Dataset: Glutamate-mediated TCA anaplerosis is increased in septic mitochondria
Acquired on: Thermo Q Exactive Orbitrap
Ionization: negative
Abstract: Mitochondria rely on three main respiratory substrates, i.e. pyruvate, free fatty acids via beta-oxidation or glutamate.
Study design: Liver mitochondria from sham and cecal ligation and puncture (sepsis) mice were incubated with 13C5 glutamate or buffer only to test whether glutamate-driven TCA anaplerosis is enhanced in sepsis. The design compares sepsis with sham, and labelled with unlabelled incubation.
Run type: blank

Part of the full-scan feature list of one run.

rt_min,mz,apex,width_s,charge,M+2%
30.13,212.076,1.8e7,18,-,-
30.23,395.366,4.1e6,13,1,-
30.24,596.575,4.4e6,17,1,8
30.28,255.234,1.9e7,13,-,-
30.34,250.146,2.8e7,6,1,1
30.37,212.076,1.7e7,9,-,-
30.42,293.180,1.2e7,6,1,5
30.45,455.423,2.2e7,18,1,-
30.46,199.171,1.5e7,6,1,-
30.47,240.234,4.4e6,19,-,-
30.47,516.432,1.1e7,20,1,4
30.50,110.976,1.1e7,29,-,-
30.51,281.249,2.5e8,18,1,2
30.51,325.185,1.8e8,10,1,2
30.51,205.160,3.3e7,7,1,1
30.51,363.253,4.7e6,22,1,-
30.52,806.643,1.9e7,10,1,14
30.54,327.181,7.5e6,10,-,-
30.56,540.476,5.0e7,18,1,6
30.56,480.455,1.4e7,24,1,-
30.56,543.451,7.2e6,21,1,-
30.57,762.708,7.1e6,16,1,14
30.62,679.636,5.5e6,17,-,-
30.63,457.402,5.4e7,21,1,4
30.66,212.076,1.8e7,19,-,-
30.71,481.439,1.1e7,14,1,5
30.75,212.076,1.7e7,5,-,-
30.76,141.017,7.8e6,17,-,-
30.79,339.201,6.6e6,9,-,-
30.80,212.076,1.7e7,5,-,-
30.85,255.234,1.5e7,5,-,-
30.89,269.249,8.2e6,19,-,-
30.91,141.017,7.9e6,14,-,-
30.91,271.229,6.6e6,15,1,-
30.93,391.290,1.9e7,292,-,-
30.94,212.076,1.7e7,8,-,-
30.94,255.234,1.5e7,9,-,-
30.98,339.201,7.1e7,3,1,4
30.99,269.249,1.1e7,14,1,2
31.07,405.289,4.4e6,6,1,3
31.17,212.076,1.7e7,12,-,-
31.20,255.234,1.4e7,5,-,-
31.22,212.076,1.7e7,3,-,-
31.25,141.017,7.0e6,15,-,-
31.35,212.076,1.7e7,8,-,-
31.36,141.017,7.7e6,10,-,-
31.45,212.076,1.7e7,5,-,-
31.49,212.076,1.8e7,5,-,-
31.49,255.234,1.4e7,16,-,-
31.49,141.017,7.8e6,7,-,-
31.59,255.234,1.4e7,10,-,-
31.62,212.076,1.7e7,6,-,-
31.64,269.249,1.1e7,14,1,2
31.69,427.392,1.0e7,7,1,3
31.76,303.234,3.5e7,24,1,2
31.76,255.234,1.2e7,6,-,-
31.78,212.076,1.7e7,5,-,-
31.85,413.376,4.6e6,6,1,4
31.88,255.234,1.2e7,9,-,-
31.89,212.076,1.7e7,7,-,-
31.90,254.372,6.6e7,6,1,1
31.90,253.366,1.5e7,6,1,1
32.01,469.439,3.3e7,15,1,5
32.01,227.202,2.5e7,2,-,-
32.01,255.234,1.1e7,3,-,-
32.02,254.250,6.7e6,16,1,2
32.04,227.202,3.6e7,5,1,1
32.07,528.476,7.0e6,13,1,-
32.09,414.303,9.1e6,8,1,4
32.14,255.234,1.2e7,9,-,-
32.18,255.234,1.2e7,3,-,-
32.18,141.017,7.1e6,25,-,-
32.20,212.076,1.7e7,8,-,-
32.23,299.203,8.2e6,6,1,2
32.24,212.076,1.9e7,5,-,-
32.24,255.234,1.2e7,5,-,-
32.31,427.392,1.0e7,8,1,3
32.51,255.234,1.2e7,13,-,-
32.55,212.076,1.8e7,22,-,-
32.55,255.234,1.2e7,8,-,-
32.56,141.017,7.5e6,16,-,-
32.69,253.218,1.3e7,6,1,1
32.69,241.218,4.2e6,10,1,-
32.72,212.076,1.8e7,5,-,-
32.76,212.076,1.7e7,3,-,-
32.83,255.234,1.1e7,6,-,-
32.94,241.218,9.7e6,3,-,-
32.96,255.234,1.2e7,6,-,-
32.96,505.377,5.5e6,161,-,-
32.97,141.017,7.7e6,27,-,-
32.97,816.574,4.5e6,198,-,-
32.99,241.218,1.5e7,5,1,1
33.00,212.076,1.8e7,4,-,-
33.03,311.296,4.4e6,21,-,-
33.03,571.471,4.3e6,12,1,-
33.19,255.234,1.1e7,12,-,-
33.26,480.419,5.1e6,19,-,-
33.29,279.234,3.1e7,8,1,-
33.39,212.076,1.8e7,21,-,-
33.39,255.234,1.1e7,8,-,-
33.43,141.017,8.1e6,16,-,-
33.52,141.017,8.1e6,5,-,-
33.53,885.546,4.3e6,38,-,-
33.59,212.076,1.8e7,5,-,-
33.65,405.306,9.9e6,197,-,-
33.65,345.284,5.9e6,95,-,-
33.65,331.268,5.7e6,114,1,4
33.67,141.017,9.3e6,4,-,-
33.68,578.492,7.5e6,36,1,7
33.77,284.268,8.3e6,3,-,-
33.78,212.076,1.8e7,11,-,-
33.78,395.366,5.4e6,15,1,-
33.80,141.017,1.3e7,2,-,-
33.86,255.234,8.6e6,16,-,-
33.89,212.076,1.7e7,9,-,-
33.90,141.017,1.8e7,2,-,-
33.91,283.265,1.1e8,18,1,2
33.92,141.017,1.9e7,3,-,-
33.99,365.268,9.2e6,19,-,-
34.01,141.017,2.8e7,6,-,-
34.05,212.076,1.5e7,10,-,-
34.06,284.268,1.3e7,5,-,-
34.19,141.017,3.5e7,3,-,-
34.24,345.016,4.8e6,27,1,9
34.25,427.020,4.3e6,24,1,3
34.30,305.024,1.5e7,9,-,-
34.30,212.076,1.1e7,3,-,-
34.36,387.027,2.1e7,24,1,2
34.36,469.031,1.4e7,22,1,3
34.37,551.034,8.3e6,19,1,4
34.37,633.036,5.4e6,19,1,5
34.37,715.038,4.0e6,18,1,-
34.38,305.024,1.7e7,17,1,-
34.39,141.017,5.8e7,6,1,-
34.40,223.021,1.0e7,33,1,-
34.42,141.017,5.7e7,8,-,-
34.59,141.017,4.4e7,5,-,-
34.61,212.076,9.4e6,7,-,-
34.65,141.017,3.4e7,3,-,-
34.75,141.017,3.5e7,6,-,-
34.75,212.076,9.3e6,6,-,-
34.83,141.017,2.5e7,17,-,-
34.88,212.076,9.5e6,12,-,-
34.91,217.004,6.4e6,4,-,-
34.92,201.026,2.6e7,11,1,14
34.92,283.029,4.2e6,11,1,16
35.08,217.004,1.2e7,25,1,1
35.09,141.017,1.5e7,4,-,-
35.12,141.017,1.3e7,4,-,-
35.19,141.017,1.3e7,6,-,-
35.31,141.017,1.3e7,4,-,-
35.41,141.017,1.2e7,10,-,-
35.77,141.017,9.2e6,4,-,-
36.01,141.017,6.0e6,4,-,-
36.24,141.017,6.9e6,15,-,-
36.39,141.017,5.3e6,4,-,-
36.53,141.017,6.3e6,17,-,-
36.76,141.017,4.7e6,5,-,-
36.91,141.017,5.2e6,8,-,-
